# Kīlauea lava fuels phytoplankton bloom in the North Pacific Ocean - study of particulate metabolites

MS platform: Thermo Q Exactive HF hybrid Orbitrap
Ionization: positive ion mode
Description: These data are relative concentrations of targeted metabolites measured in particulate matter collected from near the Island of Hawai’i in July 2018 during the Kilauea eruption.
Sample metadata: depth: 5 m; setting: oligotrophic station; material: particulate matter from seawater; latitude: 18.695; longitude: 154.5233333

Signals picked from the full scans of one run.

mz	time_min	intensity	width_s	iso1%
141.9834	7.05	4.6e4	4	-
111.5222	7.05	5.4e4	8	-
188.5634	7.06	1.7e5	2	-
197.0199	7.06	4.0e4	2	-
239.1278	7.07	8.3e4	3	-
163.0754	7.08	1.1e5	3	-
261.1098	7.08	1.0e5	3	-
143.0037	7.08	3.3e4	75	-
102.0916	7.08	6.1e4	1	-
298.1568	7.09	3.7e4	2	-
260.9356	7.09	3.8e4	106	-
270.9644	7.09	3.7e4	59	-
102.3008	7.09	3.5e4	6	-
101.7687	7.09	3.5e4	7	-
112.0375	7.09	3.3e4	18	-
111.0206	7.10	4.9e5	5	-
456.2747	7.10	1.7e5	3	29
156.9907	7.11	2.0e5	3	-
246.2429	7.11	1.1e5	6	-
188.5634	7.11	1.8e5	3	-
170.4694	7.11	3.3e4	9	-
156.9906	7.12	1.9e5	2	-
193.0627	7.12	4.4e4	8	-
165.0677	7.13	2.4e5	225	-
197.0200	7.13	4.0e4	2	-
222.6155	7.13	3.5e4	3	-
124.0414	7.14	2.7e5	4	-
183.9884	7.14	5.1e4	6	-
558.3484	7.14	3.8e4	2	-
180.5744	7.14	3.8e4	8	-
110.0604	7.14	3.7e4	14	-
111.0205	7.15	4.5e5	1	-
141.9836	7.15	5.1e4	7	-
214.9861	7.15	4.1e4	7	-
223.1380	7.15	4.1e4	3	-
148.1059	7.16	5.8e4	4	-
94.5472	7.16	2.6e5	190	-
156.9907	7.18	2.2e5	4	-
102.3007	7.18	3.6e4	14	-
111.0206	7.18	4.8e5	7	-
141.9833	7.18	4.0e4	3	-
149.0234	7.19	2.2e5	6	-
315.1580	7.19	4.3e4	2	-
188.5635	7.20	2.2e5	7	-
95.0496	7.20	3.1e5	5	-
222.6130	7.21	6.0e4	24	-
167.5485	7.21	6.7e4	16	-
180.5747	7.21	3.8e4	4	-
111.0206	7.22	5.2e5	4	-
95.0496	7.22	3.2e5	6	-
453.3437	7.22	3.3e4	3	-
158.1540	7.23	1.2e5	39	-
102.0917	7.23	7.9e4	6	-
124.0414	7.23	3.0e5	6	12
156.9907	7.23	2.0e5	3	-
181.1223	7.23	4.2e4	7	-
158.0029	7.24	4.9e5	37	-
212.1646	7.24	2.6e5	2	14
217.1436	7.24	1.1e5	3	-
199.1329	7.24	3.7e4	3	-
184.1697	7.24	3.4e4	2	-
230.1752	7.25	1.7e5	3	-
337.1435	7.25	8.7e4	2	-
102.0416	7.25	7.7e4	4	-
189.5887	7.25	5.4e4	2	-
169.0754	7.25	4.5e4	2	-
124.0414	7.25	2.7e5	3	-
153.1274	7.25	5.9e4	3	-
183.9886	7.25	5.5e4	25	-
141.9834	7.25	4.4e4	3	-
135.1169	7.25	3.8e4	3	-
111.0206	7.26	5.3e5	3	-
102.0917	7.26	7.3e4	9	-
209.0597	7.26	5.5e4	4	-
111.5222	7.26	4.8e4	4	-
188.5635	7.27	2.0e5	9	-
168.0099	7.27	7.5e4	279	-
287.1407	7.28	6.5e4	3	-
144.9709	7.28	3.4e4	6	-
141.9835	7.28	4.3e4	3	-
94.5460	7.29	3.8e5	190	-
122.5562	7.30	4.1e4	8	-
124.0414	7.31	2.6e5	5	-
111.5220	7.31	4.0e4	8	-
198.9651	7.31	3.4e4	116	-
156.9907	7.32	2.0e5	3	-
141.9835	7.32	5.2e4	3	-
95.0496	7.33	3.1e5	14	-
222.6151	7.33	5.3e4	7	-
180.5743	7.34	3.6e4	11	-
168.0162	7.34	5.0e5	521	-
342.2640	7.35	1.3e5	3	26
112.5197	7.35	3.4e4	12	-
111.0206	7.36	5.3e5	3	-
101.7688	7.36	3.8e4	14	-
141.9835	7.37	4.5e4	3	-
223.0636	7.37	3.5e4	4	-
191.1066	7.37	3.3e4	2	-
197.0202	7.38	4.2e4	12	-
295.1505	7.38	8.5e4	35	-
111.5411	7.39	3.0e5	17	-
124.0414	7.40	2.6e5	3	-
156.9906	7.40	2.0e5	2	-
102.0256	7.40	4.5e4	4	-
165.0703	7.41	1.3e5	134	-
216.1958	7.41	7.5e4	2	-
111.0205	7.41	4.9e5	2	-
167.9986	7.43	1.6e5	441	-
102.0411	7.43	9.7e4	5	-
102.0269	7.43	8.3e4	4	-
122.5567	7.43	4.2e4	8	-
144.9934	7.43	3.9e4	4	-
139.0295	7.43	3.7e4	10	-
144.9686	7.43	3.4e4	4	-
181.0478	7.43	1.2e5	72	-
167.1430	7.43	4.1e4	3	-
214.9862	7.43	4.0e4	34	-
149.1325	7.43	3.5e4	2	-
102.0917	7.44	7.0e4	4	-
156.9907	7.44	1.8e5	4	-
185.1536	7.44	4.7e4	4	-
132.0353	7.45	3.3e4	50	-
106.0292	7.46	6.9e4	44	-
141.9835	7.46	4.2e4	8	-
271.1540	7.46	3.6e4	3	-
197.0201	7.46	4.5e4	2	-
199.5656	7.47	7.2e4	28	-
126.0055	7.47	7.2e4	91	-
198.0173	7.47	3.7e4	2	-
220.0789	7.47	1.1e5	22	-
101.7688	7.47	3.8e4	13	-
102.3007	7.47	3.6e4	13	-
124.0414	7.48	2.5e5	5	13
104.0710	7.48	7.3e4	554	-
247.2462	7.49	3.7e5	21	-
260.1134	7.49	1.3e5	38	-
222.6141	7.49	6.0e4	7	-
300.1058	7.49	4.5e4	21	-
95.0443	7.50	4.8e5	189	-
156.9907	7.50	1.8e5	3	-
141.9834	7.51	4.4e4	6	-
124.0414	7.51	2.6e5	3	-
197.0196	7.52	3.6e4	5	-
115.0592	7.52	3.5e4	53	-
151.0052	7.52	3.9e4	13	-
102.0917	7.53	7.2e4	9	-
111.5222	7.53	5.3e4	16	-
286.1569	7.55	9.0e4	3	29
111.0206	7.56	5.0e5	3	-
183.9883	7.56	4.8e4	2	-
124.0415	7.56	2.6e5	5	-
102.0414	7.57	7.2e4	2	-
330.1799	7.57	4.2e4	4	-
188.5635	7.58	2.1e5	11	16
141.9835	7.58	4.5e4	5	-
197.0201	7.59	4.3e4	6	-
329.1736	7.59	4.3e4	3	-
111.0206	7.60	4.7e5	2	-
484.2697	7.60	8.3e4	3	-
102.0414	7.61	7.2e4	3	-
102.0917	7.61	6.9e4	3	-
209.0768	7.61	6.7e4	8	-
122.5568	7.61	3.3e4	7	-
102.0274	7.61	8.0e4	4	-
183.9882	7.61	4.7e4	2	-
99.0142	7.61	3.3e4	2	-
180.5744	7.62	3.3e4	7	-
95.0496	7.62	2.9e5	13	-
188.5634	7.62	2.4e5	2	-
146.0386	7.63	1.2e5	424	-
156.9907	7.63	2.0e5	2	-
183.9885	7.63	4.2e4	14	-
180.5746	7.63	4.1e4	6	-
169.0088	7.64	7.1e4	173	-
200.0328	7.66	4.4e4	66	-
141.9834	7.66	4.2e4	3	-
111.0206	7.66	4.9e5	8	-
156.9906	7.66	2.0e5	1	-
99.0140	7.66	3.4e4	9	-
198.1853	7.67	7.2e4	4	-
111.5220	7.67	4.5e4	4	-
166.9908	7.68	5.1e4	101	-
202.2166	7.69	7.4e4	25	-
214.1801	7.69	3.6e4	10	-
141.9834	7.70	4.4e4	2	-
109.0420	7.70	1.0e5	139	-
197.0201	7.72	4.2e4	4	-
156.9906	7.72	2.1e5	3	-
201.1499	7.73	3.4e4	8	-
169.0170	7.74	4.6e4	67	-
176.5537	7.74	4.0e4	11	-
188.5634	7.74	3.0e5	7	14
128.1072	7.74	3.6e4	10	-
317.0910	7.75	4.0e4	7	-
208.5751	7.75	6.7e5	6	18
319.0537	7.75	2.4e5	6	14
370.0664	7.75	1.5e5	6	17
189.0597	7.75	1.2e5	5	-
262.0496	7.75	7.7e4	9	-
180.5748	7.75	6.4e4	3	-
